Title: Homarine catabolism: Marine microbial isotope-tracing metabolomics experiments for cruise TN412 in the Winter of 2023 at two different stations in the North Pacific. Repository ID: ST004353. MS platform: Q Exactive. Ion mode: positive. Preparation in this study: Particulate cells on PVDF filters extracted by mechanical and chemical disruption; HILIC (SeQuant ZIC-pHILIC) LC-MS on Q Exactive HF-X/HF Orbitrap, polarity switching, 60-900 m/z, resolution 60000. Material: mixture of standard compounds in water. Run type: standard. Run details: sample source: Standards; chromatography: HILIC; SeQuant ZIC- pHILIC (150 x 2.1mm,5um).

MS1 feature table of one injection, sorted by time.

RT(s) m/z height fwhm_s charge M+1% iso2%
377 250.051 6.6e4 37 - - -
377 236.073 6.0e4 15 - - -
377 137.935 4.7e4 14 - - -
378 178.123 5.6e4 18 - - -
378 439.101 5.4e4 16 - - -
379 138.477 8.8e4 5 - - -
379 232.119 8.5e4 24 - - -
379 138.175 5.6e4 15 - - -
381 376.047 2.2e5 24 - - -
381 84.056 2.0e5 6 - - -
381 263.114 1.3e5 13 - - -
381 167.093 1.3e5 16 - - -
381 166.098 1.2e5 11 - - -
381 127.087 1.2e5 11 - - -
381 114.066 1.1e5 10 - - -
381 149.082 6.7e4 7 - - -
382 81.045 1.8e5 34 - - -
382 96.045 1.3e5 22 - - -
382 67.055 8.6e4 10 - - -
382 95.069 8.5e4 16 - - -
382 150.066 6.2e4 13 - - -
382 105.045 5.5e4 34 - - -
383 273.107 1.9e5 16 - - -
383 119.061 1.5e5 18 - - -
383 137.634 1.1e5 22 - - -
383 170.030 9.8e4 10 - - -
383 128.070 2.0e5 16 - - -
383 125.699 1.0e5 11 - - -
383 93.058 9.3e4 16 - - -
383 93.041 8.2e4 29 - - -
383 111.805 7.7e4 25 - - -
384 252.122 2.1e5 14 - - -
384 337.154 9.4e4 22 - - -
384 497.136 7.9e4 12 - - -
384 359.136 6.7e4 12 - - -
385 197.111 7.5e4 18 - - -
386 126.435 1.1e5 14 - - -
386 149.051 7.8e4 21 - - -
386 128.107 6.8e4 36 - - -
388 230.248 6.1e4 45 - - -
389 97.089 3.7e4 7 - - -
390 113.035 1.7e5 17 - - -
390 216.095 3.6e4 7 - - -
391 247.155 1.3e5 19 - - -
391 128.073 1.1e5 19 - - -
391 98.061 4.4e4 29 - - -
392 289.041 1.7e5 25 - - -
395 144.065 1.7e5 27 - - -
395 478.147 1.2e5 20 - - -
395 93.022 9.0e4 225 - - -
395 136.112 7.0e4 21 - - -
395 267.059 6.7e4 15 - - -
395 88.051 4.4e4 36 - - -
395 77.039 1.1e5 26 - - -
395 315.301 7.1e4 23 - - -
395 459.431 6.3e4 23 - - -
395 143.082 5.7e4 32 - - -
395 343.295 5.6e4 58 - - -
397 104.058 2.1e5 23 - - -
397 240.142 1.4e5 128 - - -
397 360.228 1.2e5 23 - - -
397 102.047 8.4e4 24 - - -
397 104.062 6.1e4 19 - - -
397 302.065 4.4e4 11 - - -
397 112.051 3.9e4 9 - - -
398 105.045 6.0e4 8 - - -
399 384.358 3.7e4 30 - - -
400 91.042 1.3e5 30 - - -
400 430.130 7.1e4 24 - - -
401 123.094 1.2e5 24 - - -
401 79.055 8.2e4 17 - - -
401 475.140 4.3e4 18 - - -
401 433.130 4.1e4 14 - - -
401 112.062 4.0e4 20 - - -
402 163.123 8.1e4 24 - - -
402 383.217 6.5e4 33 - - -
402 341.103 6.0e4 64 - - -
402 171.138 2.8e4 19 - - -
403 95.050 1.3e5 30 - - -
403 333.184 8.9e4 19 - - -
403 415.295 7.3e4 21 - - -
403 329.280 5.4e4 59 - - -
403 365.207 5.1e4 10 - - -
403 198.185 5.0e4 48 - - -
403 297.049 4.9e4 65 - - -
403 319.055 4.2e4 24 - - -
403 405.200 4.1e4 22 - - -
403 228.232 3.9e4 34 - - -
403 95.019 3.1e4 6 - - -
403 125.090 2.7e4 7 - - -
404 73.065 3.0e4 21 - - -
405 105.127 4.1e4 9 - - -
405 428.275 3.8e4 14 - - -
405 418.137 3.7e4 6 - - -
406 228.123 4.5e4 55 - - -
407 112.050 4.4e4 8 - - -
407 279.159 3.7e4 26 - - -
407 217.107 3.7e4 13 - - -
407 82.066 3.5e4 17 - - -
407 165.139 2.8e4 13 - - -
407 89.080 2.5e4 9 - - -
408 172.097 4.8e4 23 - - -
408 163.075 4.2e4 12 - - -
408 225.123 2.8e4 4 - - -
409 383.399 5.4e4 27 - - -
409 128.082 3.5e4 12 - - -
409 199.169 3.3e4 7 - - -
410 142.086 8.6e4 84 - - -
410 212.033 5.7e4 52 - - -
410 256.059 2.8e4 5 - - -
411 338.056 6.7e4 34 - - -
411 114.128 3.4e4 19 - - -
411 67.042 3.3e4 9 - - -
411 147.080 3.0e4 13 - - -
411 292.035 2.6e4 9 - - -
412 97.089 4.4e4 19 - - -
412 257.267 3.9e4 29 - - -
412 112.200 3.0e4 14 - - -
412 107.967 3.1e4 30 - - -
413 111.092 8.1e4 12 - - -
413 96.056 4.8e4 8 - - -
413 153.077 4.6e4 6 - - -
413 138.103 4.5e4 14 - - -
413 130.086 4.2e4 14 - - -
413 141.102 2.7e4 10 - - -
414 97.076 2.2e5 4 - - -
414 122.071 2.0e5 4 - - -
414 125.082 2.0e5 6 - - -
414 137.082 1.7e5 4 - - -
414 151.098 1.2e5 5 - - -
414 136.087 1.1e5 4 - - -
414 149.082 8.2e4 11 - - -
414 109.076 6.0e4 13 - - -
414 157.097 4.8e4 34 - - -
414 176.093 3.8e4 9 - - -
414 135.067 3.6e4 8 - - -
414 69.045 3.2e4 7 - - -
414 217.089 2.7e4 19 - - -
414 120.056 2.7e4 5 - - -
414 72.045 2.5e4 20 - - -
415 102.067 1.7e5 4 - - -
415 117.066 1.6e5 5 - - -
415 85.077 1.3e5 12 - - -
415 154.097 1.2e5 6 - - -
415 165.113 8.6e4 22 - - -
415 112.051 7.8e4 7 - - -
415 169.108 7.4e4 8 - - -
415 115.087 7.2e4 6 - - -
415 99.092 4.9e4 12 - - -
415 87.092 4.6e4 21 - - -
415 196.108 4.3e4 14 - - -
415 117.102 4.3e4 23 - - -
415 141.066 4.3e4 8 - - -
415 102.034 4.2e4 6 - - -
415 202.108 3.9e4 7 - - -
415 168.069 2.8e4 21 - - -
415 118.123 2.8e4 13 - - -
415 96.045 2.7e4 4 - - -
416 399.109 4.2e4 18 - - -
416 316.188 3.3e4 17 - - -
416 244.191 2.9e4 9 - - -
417 365.207 3.5e4 17 - - -
417 163.075 2.9e4 7 - - -
418 256.165 6.6e4 40 - - -
419 102.092 2.4e5 226 - - -
419 332.186 2.5e4 7 - - -
420 112.024 2.7e4 11 - - -
420 82.053 2.5e4 11 - - -
421 146.980 9.7e4 72 - - -
422 225.207 1.5e5 104 1 22 -
422 112.051 5.0e4 6 - - -
422 123.067 4.8e4 6 - - -
422 330.264 2.6e4 12 - - -
422 226.107 2.4e4 5 - - -
423 115.095 3.5e4 10 - - -
423 163.098 3.3e4 5 - - -
423 226.053 3.2e4 14 - - -
423 87.064 2.6e4 10 - - -
424 96.081 7.3e4 23 - - -
424 112.175 5.1e4 29 - - -
424 154.086 4.4e4 21 - - -
424 106.066 3.7e4 12 - - -
424 198.112 2.7e4 9 - - -
425 177.055 5.6e4 40 - - -
425 251.985 4.9e4 57 - - -
425 215.088 4.0e4 19 - - -
425 89.060 3.2e4 18 - - -
425 310.310 3.0e4 5 - - -
426 160.025 5.8e4 21 - - -
426 256.059 3.7e4 17 - - -
426 137.463 3.4e4 6 - - -
427 95.019 4.4e4 40 - - -
427 75.100 4.2e4 31 - - -
427 82.066 4.0e4 55 - - -
427 284.087 3.6e4 16 - - -
427 108.081 3.1e4 18 - - -
427 139.988 3.1e4 19 - - -
427 282.030 2.9e4 21 - - -
428 296.070 1.3e5 15 - - -
428 137.164 3.4e4 5 - - -
